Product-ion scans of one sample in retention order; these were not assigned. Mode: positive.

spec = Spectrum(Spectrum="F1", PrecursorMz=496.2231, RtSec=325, m_z=np.array([114.091,170.927,214.926,275.072,314.871,362.928,430.218,452.215,455.780,468.173,470.037,493.312,494.207,494.316]), ab=np.array([3.8,3.8,3.4,3.4,3.5,5.1,3.7,3.5,3.8,3.7,3.7,53.9,100.0,13.5]))

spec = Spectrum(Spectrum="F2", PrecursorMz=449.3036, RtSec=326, m_z=np.array([158.097,186.086,199.096,202.118,240.296,321.013,340.226,369.811,395.023,405.249,411.115,420.178,441.079,447.294]), ab=np.array([61.1,54.2,100.0,52.8,59.7,70.8,72.2,62.5,70.8,51.4,68.1,55.6,62.5,55.6]))

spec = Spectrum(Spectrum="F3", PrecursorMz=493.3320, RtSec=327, m_z=np.array([64.072,155.064,156.066,200.101,241.161,285.842,306.147,381.186,413.266,415.025,444.810,454.212,463.181,488.419]), ab=np.array([73.8,77.1,78.7,70.5,95.1,77.1,80.3,100.0,73.8,80.3,78.7,72.2,78.7,73.8]))

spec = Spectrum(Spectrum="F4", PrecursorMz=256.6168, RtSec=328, m_z=np.array([101.960,103.052,139.054,165.039,189.040,189.165,205.099,218.956,231.071,232.930,233.990,251.110,254.159,255.115]), ab=np.array([45.8,43.3,41.7,100.0,37.5,45.8,41.7,45.0,40.8,45.8,36.7,38.3,49.2,39.2]))

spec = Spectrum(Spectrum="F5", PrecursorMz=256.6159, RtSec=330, m_z=np.array([132.035,133.098,141.089,167.145,179.103,197.024,197.108,200.100,201.974,208.186,217.989,230.062,240.081,248.098]), ab=np.array([78.7,77.1,98.3,77.1,82.0,75.4,93.5,77.1,73.8,90.2,82.0,90.2,100.0,73.8]))

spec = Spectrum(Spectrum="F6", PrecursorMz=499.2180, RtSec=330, m_z=np.array([125.064,164.069,216.112,263.126,362.941,430.099,438.205,452.863,466.227,474.223,493.791,496.026,496.200,497.201]), ab=np.array([8.5,8.7,9.4,8.0,12.2,8.0,9.6,10.3,9.3,8.7,8.0,8.9,100.0,68.2]))

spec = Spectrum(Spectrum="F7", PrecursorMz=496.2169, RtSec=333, m_z=np.array([164.070,192.901,348.838,362.922,413.832,440.499,441.799,442.202,444.191,493.309,494.203,494.315]), ab=np.array([6.1,6.7,6.5,7.0,6.7,6.9,6.9,7.1,7.9,34.8,100.0,10.9]))

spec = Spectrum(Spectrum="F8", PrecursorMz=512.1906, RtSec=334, m_z=np.array([406.024,406.208,412.060,425.950,434.054,435.344,451.135,454.012,463.058,475.221,477.149,478.158,482.258,492.179]), ab=np.array([77.4,74.2,79.0,71.0,72.6,79.0,80.7,79.0,79.0,79.0,72.6,72.6,75.8,100.0]))

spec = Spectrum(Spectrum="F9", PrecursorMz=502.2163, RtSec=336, m_z=np.array([123.085,164.034,208.051,322.903,372.841,376.856,394.297,424.204,425.026,446.072,468.241,498.194,499.198,500.196]), ab=np.array([7.8,8.1,6.9,8.0,7.0,8.3,7.5,7.2,7.5,7.0,7.7,11.0,100.0,98.7]))

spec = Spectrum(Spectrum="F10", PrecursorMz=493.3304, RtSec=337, m_z=np.array([127.038,147.046,158.992,173.927,378.898,407.171,418.976,419.062,424.244,425.322,430.930,444.180,470.198,482.309]), ab=np.array([76.3,93.2,91.5,74.6,78.0,78.0,76.3,86.5,74.6,76.3,79.7,83.0,100.0,98.3]))

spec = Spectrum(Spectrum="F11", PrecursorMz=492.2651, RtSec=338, m_z=np.array([95.091,107.968,165.017,226.958,288.923,296.343,370.946,371.248,414.895,433.246,442.184,455.060,460.192,475.208]), ab=np.array([50.5,52.5,55.6,52.5,100.0,48.5,48.5,64.6,47.5,49.5,49.5,48.5,65.6,58.6]))

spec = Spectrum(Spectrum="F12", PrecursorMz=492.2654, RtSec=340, m_z=np.array([146.060,165.009,182.032,340.221,379.181,406.160,414.998,420.660,438.235,442.186,445.181,460.192,476.189,476.705]), ab=np.array([83.1,63.8,66.3,65.1,68.7,84.3,67.4,66.3,72.3,100.0,69.9,66.3,85.5,75.9]))

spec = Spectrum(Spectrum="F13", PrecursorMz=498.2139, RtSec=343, m_z=np.array([147.045,180.016,264.163,336.145,384.063,408.204,432.233,433.234,440.236,463.234,472.920,480.210,495.248,496.199]), ab=np.array([1.9,1.7,1.6,1.9,1.8,2.5,1.7,1.9,2.0,2.6,1.6,1.7,14.5,100.0]))

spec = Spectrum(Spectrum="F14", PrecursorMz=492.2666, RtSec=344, m_z=np.array([146.060,460.182,460.218,476.187,478.186]), ab=np.array([100.0,56.5,50.2,53.5,65.9]))

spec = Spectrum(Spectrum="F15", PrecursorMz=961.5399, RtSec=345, m_z=np.array([288.921,489.248,492.249,493.250,494.247,495.249,496.199,498.192]), ab=np.array([1.2,1.2,100.0,27.8,34.4,5.0,5.7,2.5]))

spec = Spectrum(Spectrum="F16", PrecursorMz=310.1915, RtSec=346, m_z=np.array([111.123,143.146,173.015,183.959,196.874,220.127,229.067,237.152,239.099,240.078,248.099,258.000,288.071,308.181]), ab=np.array([64.0,62.9,52.8,62.9,58.5,100.0,53.9,52.8,59.6,51.7,52.8,53.9,53.9,60.7]))

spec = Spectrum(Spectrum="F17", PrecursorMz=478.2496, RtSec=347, m_z=np.array([158.969,167.006,177.162,185.024,279.277,388.679,414.046,424.678,426.175,428.189,444.188,445.191,458.236,476.218]), ab=np.array([11.2,18.4,12.0,11.6,12.7,12.9,11.6,12.2,11.6,11.4,100.0,34.8,11.4,13.1]))

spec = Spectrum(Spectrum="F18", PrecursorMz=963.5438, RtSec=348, m_z=np.array([371.152,492.248,492.930,493.251,494.248,495.250,495.912,496.197,496.763,496.936,497.192,498.195,817.878,919.673]), ab=np.array([5.1,100.0,5.1,23.6,36.6,12.0,6.3,22.4,5.4,5.5,5.1,9.2,5.3,4.8]))

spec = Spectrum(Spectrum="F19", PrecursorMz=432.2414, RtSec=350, m_z=np.array([194.771,226.949,244.909,249.850,295.214,320.219,321.235,327.013,351.000,366.749,375.177,389.138,400.151,417.881]), ab=np.array([57.5,100.0,56.4,58.6,67.9,56.4,55.2,78.2,69.0,62.1,63.2,64.4,52.9,77.0]))

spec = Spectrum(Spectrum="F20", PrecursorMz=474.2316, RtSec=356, m_z=np.array([146.057,157.024,165.013,184.036,236.200,390.195,426.176,440.238,440.289,442.192,443.197,444.187,446.191,472.260]), ab=np.array([18.2,16.2,27.1,19.4,14.8,21.9,15.0,28.7,16.2,100.0,16.2,35.2,20.2,22.1]))

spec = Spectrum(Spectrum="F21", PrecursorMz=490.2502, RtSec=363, m_z=np.array([288.923,401.153,419.734,443.193]), ab=np.array([100.0,76.9,50.0,56.2]))

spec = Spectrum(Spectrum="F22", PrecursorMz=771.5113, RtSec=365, m_z=np.array([205.051,357.137,419.241,465.210,484.864,492.250,493.262,494.243,516.202,595.120,616.148,668.279,675.870,696.929]), ab=np.array([22.5,19.0,17.3,18.2,20.8,100.0,23.4,27.7,22.5,17.7,18.2,18.2,24.2,17.3]))

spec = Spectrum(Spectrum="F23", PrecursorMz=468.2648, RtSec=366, m_z=np.array([143.145,185.041,200.049,213.029,215.027,230.058,232.048,296.106,420.231,436.225,437.227,438.225,439.227,466.233]), ab=np.array([7.4,8.3,7.4,31.6,10.0,33.0,12.2,7.8,7.6,100.0,27.8,42.2,15.1,67.5]))

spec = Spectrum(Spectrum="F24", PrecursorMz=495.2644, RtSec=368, m_z=np.array([146.058,239.841,254.067,288.920,304.847,329.964,383.155,402.176,409.983,410.180,460.217,479.198,492.241,493.247]), ab=np.array([7.7,9.9,7.5,8.0,7.8,9.2,14.2,8.0,8.5,7.3,7.3,10.4,100.0,42.0]))

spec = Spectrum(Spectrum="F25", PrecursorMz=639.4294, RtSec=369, m_z=np.array([133.093,177.059,199.105,271.149,314.049,349.693,463.276,519.517,534.753,562.818,566.805,567.318,578.193,593.315]), ab=np.array([96.6,72.9,93.2,76.3,77.9,76.3,100.0,84.7,74.5,71.2,71.2,94.9,93.2,74.5]))

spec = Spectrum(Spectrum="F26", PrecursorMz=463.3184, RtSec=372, m_z=np.array([111.037,119.143,127.044,226.943,264.144,288.919,346.275,378.949,380.717,398.783,413.994,421.197,458.164,461.315]), ab=np.array([71.0,78.3,100.0,66.7,68.1,65.2,68.1,81.2,88.4,68.1,78.3,72.5,76.8,66.7]))

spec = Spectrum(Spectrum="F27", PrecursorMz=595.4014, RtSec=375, m_z=np.array([226.946,228.132,242.923,247.147,421.955,504.082,508.281,509.269,516.117,528.459,536.522,550.229,560.951,577.262]), ab=np.array([62.8,57.7,60.3,65.4,60.3,73.1,61.6,100.0,73.1,60.3,71.8,66.7,62.8,70.5]))

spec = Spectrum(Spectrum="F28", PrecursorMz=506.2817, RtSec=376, m_z=np.array([136.074,146.062,164.070,202.036,207.176,300.675,309.122,331.205,371.161,435.876,448.255,460.221,463.283,504.244]), ab=np.array([100.0,40.9,40.9,35.4,28.6,33.5,29.9,28.6,40.9,31.1,30.5,50.6,29.3,51.8]))

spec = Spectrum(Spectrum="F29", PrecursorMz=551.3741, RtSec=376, m_z=np.array([166.043,186.084,199.091,200.103,213.110,329.162,331.170,386.990,437.169,465.274,480.249,521.992,547.613,549.361]), ab=np.array([73.5,69.2,66.2,100.0,67.7,69.2,95.6,76.5,69.2,66.2,66.2,67.7,66.2,82.3]))

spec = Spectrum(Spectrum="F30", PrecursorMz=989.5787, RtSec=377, m_z=np.array([158.969,174.027,226.951,231.853,460.245,505.932,506.263,507.223,507.265,508.263,509.260,591.979,716.997,754.622]), ab=np.array([2.6,3.3,5.0,2.8,3.2,2.8,100.0,3.1,30.4,40.3,11.7,3.0,2.9,2.8]))

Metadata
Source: Cyanobacteria
Instrument: maXis
Preparation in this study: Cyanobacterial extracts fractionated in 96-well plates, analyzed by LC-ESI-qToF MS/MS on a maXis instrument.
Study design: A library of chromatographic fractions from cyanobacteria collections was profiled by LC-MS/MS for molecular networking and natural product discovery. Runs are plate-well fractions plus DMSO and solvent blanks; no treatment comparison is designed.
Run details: method: LC-ESI-qToF MS/MS, maXis
Dataset: Cyanobacteria
Repository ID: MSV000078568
